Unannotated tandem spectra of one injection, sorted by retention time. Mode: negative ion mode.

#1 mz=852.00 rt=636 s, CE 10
<mz>316.05 354.05 373.05 524.15 539.92 573.85 587.95 607.85 626.10 628.00 635.88 662.83 667.89 852.06</mz>
<intensity>47 33 33 100 33 50 83 33 33 50 33 33 50 47</intensity>

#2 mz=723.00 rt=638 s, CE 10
<mz>227.20 228.20 452.16 453.18 458.92 478.94 518.95 538.88 622.83 662.85 663.34 682.89 704.90 722.87</mz>
<intensity>100 39 21 31 17 19 18 17 26 19 72 21 19 36</intensity>

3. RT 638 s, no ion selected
<mz>302.00 320.86 338.56 358.47 384.71 403.00 554.30 616.12 636.20 718.84 723.29 746.75 772.16 806.94</mz>
<intensity>26 25 18 100 80 58 28 54 22 41 39 20 25 57</intensity>

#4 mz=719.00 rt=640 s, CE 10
<mz>255.20 368.93 389.16 417.14 424.97 454.99 494.87 510.99 574.98 592.98 659.37 660.11 718.92 719.35</mz>
<intensity>17 8 26 20 9 8 9 10 9 8 100 8 24 35</intensity>

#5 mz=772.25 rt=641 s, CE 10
<mz>249.21 255.26 480.19 508.05 519.85 541.86 567.91 587.80 624.04 631.92 711.97 712.32 771.89 772.36</mz>
<intensity>16 65 52 20 17 41 36 26 16 33 19 100 20 85</intensity>

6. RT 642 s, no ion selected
<mz>315.00 339.31 358.91 400.60 411.12 582.00 634.17 662.60 685.50 692.43 722.11 749.36 772.71 834.09</mz>
<intensity>10 12 49 10 11 9 10 24 10 9 100 52 10 16</intensity>

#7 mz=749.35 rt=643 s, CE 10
<mz>227.17 228.20 253.19 254.20 254.40 380.90 452.16 453.15 461.21 478.20 479.23 540.91 688.86 689.33</mz>
<intensity>44 26 23 21 6 8 10 13 6 9 28 6 6 100</intensity>

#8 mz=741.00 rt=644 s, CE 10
<mz>321.15 330.99 368.87 456.93 476.92 492.85 534.95 556.93 596.84 600.84 616.90 700.86 722.87 740.85</mz>
<intensity>36 48 45 45 33 36 30 30 85 48 73 100 36 64</intensity>

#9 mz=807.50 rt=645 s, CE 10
<mz>153.03 255.21 327.18 361.11 391.15 392.21 409.17 410.17 419.11 521.35 581.35 667.93 720.30 807.32</mz>
<intensity>47 46 16 11 74 50 95 79 17 10 38 11 47 100</intensity>

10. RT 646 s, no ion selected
<mz>313.82 339.12 359.50 385.35 390.00 445.32 462.36 531.71 692.43 719.60 749.45 772.36 807.75 834.94</mz>
<intensity>24 15 33 11 14 31 16 23 21 46 100 19 19 19</intensity>

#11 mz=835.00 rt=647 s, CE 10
<mz>327.28 474.91 510.97 550.90 609.01 628.93 630.97 648.98 650.92 654.89 692.80 794.80 834.85 835.35</mz>
<intensity>33 29 33 33 33 36 33 33 31 100 29 33 49 37</intensity>

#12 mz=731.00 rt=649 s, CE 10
<mz>393.00 435.01 462.90 484.90 486.87 506.92 524.93 526.93 570.86 650.95 670.85 690.87 710.96 730.94</mz>
<intensity>66 58 57 58 51 82 57 88 48 47 66 100 91 60</intensity>

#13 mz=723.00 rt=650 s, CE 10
<mz>227.22 434.90 452.20 453.15 478.96 518.92 538.89 540.84 558.87 662.90 663.31 682.86 702.89 722.91</mz>
<intensity>100 32 33 60 46 78 31 31 29 37 83 31 32 77</intensity>

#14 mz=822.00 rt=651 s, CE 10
<mz>300.92 303.15 303.59 303.99 329.06 427.99 515.90 535.94 555.92 582.05 605.92 633.99 675.89 821.82</mz>
<intensity>36 100 72 38 67 28 28 25 38 42 25 38 25 58</intensity>

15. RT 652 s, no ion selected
<mz>316.00 340.25 358.68 385.36 411.80 424.60 543.00 660.25 688.36 722.43 749.03 761.00 776.45 834.73</mz>
<intensity>17 22 15 12 13 8 27 11 45 8 100 8 31 50</intensity>

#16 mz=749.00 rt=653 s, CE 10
<mz>227.18 228.17 253.22 254.21 424.92 450.87 452.15 453.16 476.96 478.15 479.22 688.34 689.38 748.83</mz>
<intensity>100 22 61 30 22 23 14 14 17 17 41 44 72 26</intensity>

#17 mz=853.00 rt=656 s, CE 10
<mz>320.96 323.10 356.95 379.04 484.87 508.89 516.90 570.94 588.94 628.91 668.92 812.82 832.88 852.84</mz>
<intensity>65 59 60 73 65 63 76 71 70 75 60 75 73 100</intensity>

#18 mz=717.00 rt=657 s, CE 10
<mz>426.93 428.98 448.92 532.93 552.94 556.85 573.01 596.92 616.92 636.95 656.91 676.84 716.83 717.29</mz>
<intensity>48 63 52 47 55 95 100 58 68 82 76 60 61 77</intensity>

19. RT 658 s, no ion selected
<mz>322.91 340.00 348.75 358.87 370.92 385.00 391.75 418.81 496.00 662.87 688.80 748.53 776.75 805.14</mz>
<intensity>38 44 10 11 36 21 10 23 10 33 43 100 13 11</intensity>

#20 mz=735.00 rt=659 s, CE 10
<mz>318.90 414.93 470.88 510.94 530.88 555.08 564.91 568.97 570.86 586.87 594.88 694.86 714.91 734.86</mz>
<intensity>61 28 37 35 44 68 39 36 50 29 28 40 28 100</intensity>

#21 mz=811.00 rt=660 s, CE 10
<mz>304.22 426.95 456.85 526.90 540.95 542.95 546.91 586.86 606.93 690.87 710.84 790.84 810.83 811.29</mz>
<intensity>39 42 45 47 48 51 69 100 55 46 46 42 50 66</intensity>

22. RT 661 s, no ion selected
<mz>319.50 339.50 354.86 359.14 439.75 495.00 664.43 688.37 715.00 748.79 760.24 774.15 852.50 880.75</mz>
<intensity>38 19 13 76 22 23 41 25 29 100 17 39 16 32</intensity>

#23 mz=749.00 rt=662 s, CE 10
<mz>227.16 253.22 348.91 377.10 453.20 464.93 504.86 506.80 524.92 568.90 668.95 688.90 689.31 708.81</mz>
<intensity>84 62 32 31 26 29 31 26 31 56 29 29 100 50</intensity>

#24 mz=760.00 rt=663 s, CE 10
<mz>227.22 253.39 255.21 281.16 310.14 347.05 372.02 436.15 515.87 575.88 615.90 699.79 759.91 760.31</mz>
<intensity>16 33 22 24 17 24 23 21 30 19 22 42 36 100</intensity>

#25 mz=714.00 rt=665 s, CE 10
<mz>253.21 254.27 336.05 353.06 390.06 417.99 449.89 478.21 529.84 585.90 613.98 673.83 713.95 714.34</mz>
<intensity>100 22 31 25 25 31 30 32 22 20 20 26 31 35</intensity>

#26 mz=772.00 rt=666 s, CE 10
<mz>281.21 334.95 357.05 371.10 435.92 474.20 478.90 631.80 647.91 671.84 691.86 707.92 713.94 772.29</mz>
<intensity>52 100 44 67 44 78 59 67 41 85 44 56 52 44</intensity>

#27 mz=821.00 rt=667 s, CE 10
<mz>310.96 368.95 455.01 504.94 509.06 527.87 537.02 576.88 596.96 680.94 760.88 780.88 820.88 821.29</mz>
<intensity>32 28 33 28 32 27 41 52 38 35 27 42 100 47</intensity>

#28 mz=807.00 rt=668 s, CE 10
<mz>326.98 379.08 392.13 402.91 409.20 496.95 514.94 554.91 562.90 582.94 626.90 642.94 646.90 806.89</mz>
<intensity>36 41 47 43 35 47 41 36 53 61 30 47 40 100</intensity>

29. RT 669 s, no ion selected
<mz>302.46 324.37 339.00 345.00 377.91 398.52 455.92 542.09 688.80 715.00 733.25 748.60 760.76 810.76</mz>
<intensity>41 51 46 51 63 44 88 66 56 46 44 68 100 71</intensity>

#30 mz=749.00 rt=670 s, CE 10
<mz>227.22 379.01 438.89 444.94 484.94 524.90 532.88 544.89 568.91 608.94 688.92 689.35 728.88 748.88</mz>
<intensity>50 34 30 35 33 41 34 46 46 38 62 59 39 100</intensity>

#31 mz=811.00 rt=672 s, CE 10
<mz>303.23 353.06 434.94 506.89 522.90 560.91 566.90 586.89 630.92 670.83 710.89 770.84 790.80 810.85</mz>
<intensity>35 29 37 27 28 35 100 51 33 31 31 29 45 86</intensity>

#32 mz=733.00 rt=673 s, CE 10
<mz>396.97 428.92 468.93 488.93 508.95 528.92 612.90 632.92 652.86 672.86 673.35 692.85 712.85 732.85</mz>
<intensity>34 27 26 28 35 42 36 34 36 35 54 38 46 100</intensity>

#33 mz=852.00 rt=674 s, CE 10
<mz>255.25 304.31 329.35 351.05 400.89 428.95 541.92 551.95 554.87 594.90 623.90 647.97 667.91 851.86</mz>
<intensity>36 32 28 28 40 48 39 28 35 32 28 45 36 100</intensity>

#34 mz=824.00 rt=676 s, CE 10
<mz>303.23 309.14 331.27 347.00 377.27 413.88 473.88 478.17 499.87 539.87 599.92 620.85 764.36 823.90</mz>
<intensity>100 15 14 25 95 16 14 19 12 14 46 25 28 39</intensity>

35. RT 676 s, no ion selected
<mz>302.74 317.62 322.71 342.12 358.71 398.19 495.47 632.00 712.38 748.34 758.60 774.84 787.10 807.00</mz>
<intensity>17 42 27 15 100 33 28 19 100 100 23 51 56 23</intensity>

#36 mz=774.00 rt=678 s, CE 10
<mz>253.23 255.26 255.43 319.05 457.02 476.11 476.86 478.98 566.10 693.90 714.34 727.95 733.86 753.78</mz>
<intensity>77 10 10 6 8 19 9 15 11 11 100 7 14 13</intensity>

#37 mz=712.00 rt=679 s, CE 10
<mz>253.20 279.18 300.94 343.99 370.89 447.89 478.85 511.81 527.94 544.98 591.86 691.96 711.94 712.34</mz>
<intensity>38 45 45 27 25 27 35 47 60 23 25 100 78 55</intensity>

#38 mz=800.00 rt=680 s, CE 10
<mz>109.09 253.23 279.18 305.30 305.70 482.86 495.92 501.85 504.25 530.21 545.85 636.00 740.35 799.85</mz>
<intensity>7 32 11 28 8 7 9 9 9 7 7 13 100 13</intensity>

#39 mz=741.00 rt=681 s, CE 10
<mz>424.90 445.98 452.90 456.89 472.90 476.94 496.95 516.92 556.95 560.85 620.87 660.86 680.84 740.86</mz>
<intensity>47 40 48 62 55 39 36 55 62 60 52 41 42 100</intensity>

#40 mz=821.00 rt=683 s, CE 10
<mz>405.16 448.94 480.96 493.02 532.93 548.84 556.90 616.85 636.92 672.80 714.89 760.86 800.89 820.91</mz>
<intensity>41 43 41 48 93 59 68 65 52 41 44 45 100 71</intensity>

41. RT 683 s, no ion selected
<mz>314.83 339.00 359.06 386.77 410.00 425.00 674.00 687.46 723.21 763.09 774.59 790.12 801.28 850.97</mz>
<intensity>25 33 30 64 37 29 29 40 26 85 100 84 42 97</intensity>

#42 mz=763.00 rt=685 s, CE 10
<mz>327.06 452.26 458.92 466.10 558.92 576.87 598.90 642.88 682.83 702.35 703.41 742.81 762.87 763.36</mz>
<intensity>7 6 7 9 6 10 7 9 6 14 100 11 18 7</intensity>

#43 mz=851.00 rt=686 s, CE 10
<mz>255.23 321.02 327.25 328.24 362.98 388.91 456.88 458.84 480.18 486.91 626.83 790.35 791.35 810.78</mz>
<intensity>42 41 57 43 42 41 44 41 94 42 52 54 100 48</intensity>

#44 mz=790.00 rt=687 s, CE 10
<mz>281.18 282.26 284.24 327.22 328.17 354.38 361.02 375.12 382.01 461.10 478.02 479.25 480.23 625.96</mz>
<intensity>50 65 30 48 70 92 30 100 38 52 30 55 38 58</intensity>

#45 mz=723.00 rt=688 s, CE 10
<mz>303.24 438.94 442.89 462.94 474.92 476.88 498.94 538.89 563.01 596.90 602.86 662.89 702.96 722.92</mz>
<intensity>100 28 26 28 26 31 33 60 33 26 33 41 35 69</intensity>

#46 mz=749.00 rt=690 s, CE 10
<mz>281.20 282.25 298.87 301.11 303.24 391.22 417.13 463.20 500.87 504.98 524.91 728.95 748.86 749.36</mz>
<intensity>20 18 27 15 100 16 14 16 15 15 18 15 15 76</intensity>

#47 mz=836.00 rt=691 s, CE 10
<mz>297.20 303.33 329.25 391.14 417.20 418.18 419.17 438.29 524.19 580.27 581.20 582.22 836.04 836.35</mz>
<intensity>5 5 31 8 6 7 8 4 10 5 7 4 4 100</intensity>

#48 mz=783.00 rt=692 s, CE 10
<mz>337.00 380.95 409.00 428.93 430.96 458.90 534.88 538.90 578.85 598.84 638.86 642.86 678.85 782.83</mz>
<intensity>60 64 73 51 59 68 60 78 56 50 58 54 61 100</intensity>

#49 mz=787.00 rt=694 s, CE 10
<mz>402.96 428.94 458.99 518.90 522.89 542.88 562.92 566.91 582.88 602.87 642.94 662.94 766.84 786.89</mz>
<intensity>68 46 45 52 47 60 80 47 65 49 49 56 57 100</intensity>

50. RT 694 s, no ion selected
<mz>357.72 553.73 673.85 686.35 699.83 714.28 722.14 747.79 762.62 774.95 850.89</mz>
<intensity>2 3 8 1 2 2 7 24 100 4 4</intensity>

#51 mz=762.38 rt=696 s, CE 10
<mz>255.25 283.22 283.48 327.19 434.12 452.15 701.89 762.31</mz>
<intensity>71 19 5 53 2 100 2 27</intensity>

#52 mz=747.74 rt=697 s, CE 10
<mz>152.99 255.23 281.22 281.59 304.20 391.14 417.14 417.32 465.19 483.17 483.44 491.15 687.47 747.36</mz>
<intensity>10 34 54 7 7 40 6 4 22 20 6 3 5 100</intensity>

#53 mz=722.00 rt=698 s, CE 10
<mz>255.20 317.98 391.12</mz>
<intensity>100 29 10</intensity>

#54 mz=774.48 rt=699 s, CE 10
<mz>251.21 255.17 281.25 282.26 307.28 308.23 417.13 418.12 480.18 492.17 509.21 510.20 714.31 774.33</mz>
<intensity>12 14 24 21 7 23 23 29 13 15 16 15 34 100</intensity>

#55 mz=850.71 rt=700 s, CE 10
<mz>255.23 283.28 327.20 419.23 466.87 479.00 480.19 480.68 552.16 578.97 626.89 646.85 726.98 790.35</mz>
<intensity>25 18 100 12 14 12 43 11 18 10 27 19 10 26</intensity>

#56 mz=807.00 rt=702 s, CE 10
<mz>391.97 409.18 512.93 526.92 542.82 582.89 600.90 622.87 686.94 706.87 721.55 726.84 766.81 806.89</mz>
<intensity>78 82 53 55 40 52 47 53 66 71 43 44 74 100</intensity>

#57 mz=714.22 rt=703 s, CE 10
<mz>253.20 281.26 357.16 442.96 450.13 466.09 478.20 489.85 534.31 550.04 593.99 615.94 713.91 714.36</mz>
<intensity>93 51 9 9 41 9 85 12 8 9 10 15 31 100</intensity>

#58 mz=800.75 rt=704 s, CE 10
<mz>281.23 305.30 307.33 308.25 335.10 411.29 456.91 462.65 536.20 576.84 636.80 740.35 768.33 800.49</mz>
<intensity>100 45 58 39 34 59 31 30 56 32 80 77 34 35</intensity>

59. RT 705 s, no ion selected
<mz>335.75 662.75 690.54 716.76 738.77 750.91 762.26 766.70 776.76 827.01</mz>
<intensity>1 2 24 18 5 41 1 3 100 8</intensity>

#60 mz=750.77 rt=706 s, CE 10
<mz>168.02 227.19 227.74 255.20 255.65 363.23 452.15 480.24 690.36</mz>
<intensity>1 61 2 97 3 1 28 18 100</intensity>

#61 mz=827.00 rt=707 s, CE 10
<mz>255.24 303.21 303.52 304.29 481.25 767.34</mz>
<intensity>14 100 1 47 8 12</intensity>

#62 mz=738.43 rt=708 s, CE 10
<mz>255.22 259.26 303.21 434.18 444.01 452.20 452.76 482.07 500.32 738.35</mz>
<intensity>19 5 100 4 3 26 2 2 3 11</intensity>

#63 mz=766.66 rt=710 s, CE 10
<mz>253.19 255.24 255.44 259.28 281.30 282.21 303.22 303.61 304.24 305.21 478.24 479.26 480.17 582.80</mz>
<intensity>4 5 5 7 9 6 100 6 76 35 9 25 13 4</intensity>

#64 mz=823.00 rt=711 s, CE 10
<mz>253.22 255.23 256.21 478.20 479.17 480.25 482.90 490.99 599.01 638.88 716.38 717.37 762.80 822.85</mz>
<intensity>15 24 13 19 12 12 9 8 10 9 35 100 9 27</intensity>

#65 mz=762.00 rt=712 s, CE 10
<mz>255.20 314.10 391.12 392.21 527.92 571.88 601.88 621.99 641.85 681.86 701.89 715.45 741.81 761.88</mz>
<intensity>31 35 24 39 25 27 25 30 28 45 26 32 70 100</intensity>

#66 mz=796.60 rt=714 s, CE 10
<mz>227.19 255.23 281.19 305.27 324.93 437.05 452.18 480.20 572.90 592.90 690.35 692.91 796.45 796.86</mz>
<intensity>23 28 6 13 6 12 20 10 9 6 100 7 6 14</intensity>

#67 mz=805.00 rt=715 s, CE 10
<mz>253.16 254.21 281.23 282.21 363.04 435.40 479.21 495.06 505.17 600.88 744.39 744.87 745.38 804.83</mz>
<intensity>39 32 36 30 27 31 34 33 47 39 77 35 35 100</intensity>

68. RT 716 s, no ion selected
<mz>302.88 342.67 358.86 662.75 689.18 716.79 738.67 742.98 750.81 766.08 776.82 788.81 803.01</mz>
<intensity>3 2 1 3 59 33 17 2 40 4 100 3 5</intensity>

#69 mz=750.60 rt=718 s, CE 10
<mz>227.19 255.23 255.59 363.16 452.20 480.20 504.91 689.39 690.38 690.80</mz>
<intensity>71 94 5 4 44 8 3 6 100 6</intensity>

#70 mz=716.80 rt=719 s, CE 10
<mz>227.44 253.22 253.68 254.19 255.25 256.30 281.30 282.23 376.92 478.19 480.21 597.10 716.84 717.10</mz>
<intensity>2 38 2 13 100 6 17 2 3 21 15 10 9 2</intensity>

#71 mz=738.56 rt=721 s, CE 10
<mz>255.20 259.32 303.18 326.97 414.98 436.43 439.00 452.18 474.81 534.93 546.81 638.94 658.83 738.49</mz>
<intensity>14 11 100 2 5 5 5 11 5 4 4 4 4 3</intensity>

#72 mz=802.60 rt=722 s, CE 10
<mz>253.20 255.25 279.19 281.25 478.17 480.19 504.23 506.28 742.35</mz>
<intensity>36 36 16 32 8 4 15 10 100</intensity>

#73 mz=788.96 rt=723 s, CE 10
<mz>281.27 283.25 442.91 708.95</mz>
<intensity>100 33 50 33</intensity>

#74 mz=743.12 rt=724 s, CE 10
<mz>255.20 279.16 280.21 281.23 282.23 353.00 421.05 450.98 460.89 498.89 516.92 578.85 722.90 743.46</mz>
<intensity>79 95 49 100 75 47 42 86 72 58 60 54 61 81</intensity>

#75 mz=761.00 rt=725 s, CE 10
<mz>254.29 255.31 325.06 367.10 405.22 409.25 423.88 424.92 456.96 504.94 576.91 580.85 715.44 740.83</mz>
<intensity>35 82 35 41 66 38 35 34 32 44 47 38 100 43</intensity>

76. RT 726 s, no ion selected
<mz>517.17 689.57 701.97 715.61 729.32 742.24 746.86 750.91 759.25 764.90 773.07 776.70 789.00 802.90</mz>
<intensity>7 12 9 54 5 20 8 18 5 39 100 46 5 26</intensity>

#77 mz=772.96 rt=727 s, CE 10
<mz>255.23 281.23 282.20 375.19 376.20 401.17 444.14 462.18 463.25 508.19 509.23 534.39 726.36 727.32</mz>
<intensity>13 100 18 97 11 22 13 49 13 82 18 10 29 32</intensity>

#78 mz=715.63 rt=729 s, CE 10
<mz>139.98 253.20 254.20 255.18 256.21 256.52 279.30 280.24 281.24 281.48 282.25 345.43 452.24 715.42</mz>
<intensity>16 79 46 66 44 18 13 23 100 10 67 11 16 93</intensity>

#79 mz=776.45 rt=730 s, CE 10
<mz>253.24 255.25 281.22 301.15 303.25 329.20 331.28 420.15 462.19 463.20 464.22 512.21 716.36 776.38</mz>
<intensity>43 33 30 35 26 26 20 26 34 34 39 39 43 100</intensity>

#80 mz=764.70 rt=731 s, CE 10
<mz>255.20 285.19 301.35 302.14 303.24 329.23 344.95 388.22 390.17 452.18 624.89 718.60 724.94 764.33</mz>
<intensity>9 6 6 13 42 100 12 9 14 68 4 14 6 14</intensity>

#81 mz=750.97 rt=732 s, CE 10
<mz>256.26 301.24 303.23 304.20 305.19 403.23 438.28 446.16 462.24 463.21 464.24 465.16 494.92 626.98</mz>
<intensity>10 10 91 62 14 16 20 26 16 31 100 23 13 10</intensity>

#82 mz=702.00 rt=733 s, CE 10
<mz>165.08 253.23 254.21 255.23 267.20 281.25 322.39 405.04 437.99 464.21 465.24 466.20 701.91 702.38</mz>
<intensity>26 36 24 33 19 33 21 20 16 36 46 20 19 100</intensity>

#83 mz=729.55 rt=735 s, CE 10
<mz>267.16 268.25 281.24 282.26 301.21 400.98 445.27 465.23 493.14 535.46 563.49 567.45 729.36 729.91</mz>
<intensity>9 9 22 9 12 8 10 8 8 10 10 7 100 15</intensity>

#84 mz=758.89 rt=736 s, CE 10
<mz>375.13 386.95 446.93 466.88 494.95 507.44 514.92 534.89 574.95 614.95 638.91 698.86 718.86 758.86</mz>
<intensity>42 42 40 44 39 93 46 37 43 38 37 42 36 100</intensity>

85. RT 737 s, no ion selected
<mz>509.19 537.62 555.47 583.30 596.55 673.55 690.72 699.02 716.75 740.96 766.75 776.41</mz>
<intensity>1 1 1 1 2 4 9 7 100 2 5 3</intensity>

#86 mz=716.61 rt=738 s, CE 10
<mz>140.06 253.24 255.23 255.74 281.22 281.79 283.22 283.42 434.23 452.16 452.87 478.24 480.30 716.34</mz>
<intensity>1 8 66 2 100 4 3 2 1 6 2 4 2 23</intensity>

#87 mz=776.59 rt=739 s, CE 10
<mz>255.18 311.30 313.17 329.15 329.34 331.25 333.18 401.25 462.20 463.14 465.26 478.19 716.33 776.39</mz>
<intensity>8 3 5 3 3 100 3 3 36 2 3 2 4 19</intensity>

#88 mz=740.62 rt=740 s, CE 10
<mz>255.25 279.21 281.22 283.29 303.19 305.25 309.25 432.97 469.05 476.22 476.93 516.89 597.01 740.41</mz>
<intensity>11 19 23 7 10 100 6 7 7 7 13 7 6 23</intensity>

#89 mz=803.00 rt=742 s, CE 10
<mz>255.35 256.31 281.28 311.40 357.23 452.87 458.96 476.95 491.00 634.90 656.97 743.36 782.94 802.86</mz>
<intensity>47 64 87 100 71 47 64 80 53 53 53 93 58 67</intensity>

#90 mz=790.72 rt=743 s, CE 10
<mz>139.98 191.23 229.13 281.28 282.15 283.24 327.21 456.96 465.43 465.95 480.21 481.19 630.89 790.39</mz>
<intensity>10 8 4 13 2 100 45 9 3 10 56 12 3 48</intensity>

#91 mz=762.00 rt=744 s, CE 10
<mz>255.25 281.23 369.98 387.19 405.23 406.21 452.18 467.29 699.60 715.40 716.44 717.47 761.85 762.20</mz>
<intensity>4 15 7 36 36 9 3 9 11 100 88 4 11 12</intensity>

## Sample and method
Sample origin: Mus musculus
Mass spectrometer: ABI Sciex 5500 QTrap
Sample: time: embryonic day 18.5; material: embryonic eye lens; genotype: wild type; method: precursor scan 255, negative mode, C18; sample source: Eye lens tissue; chromatography: Reversed phase; Thermo Accucore C18 (100 x 4.6mm, 2um)
Title: Deficiency in glutathione peroxidase 4 (GPX4) results in abnormal lens development and newborn cataract
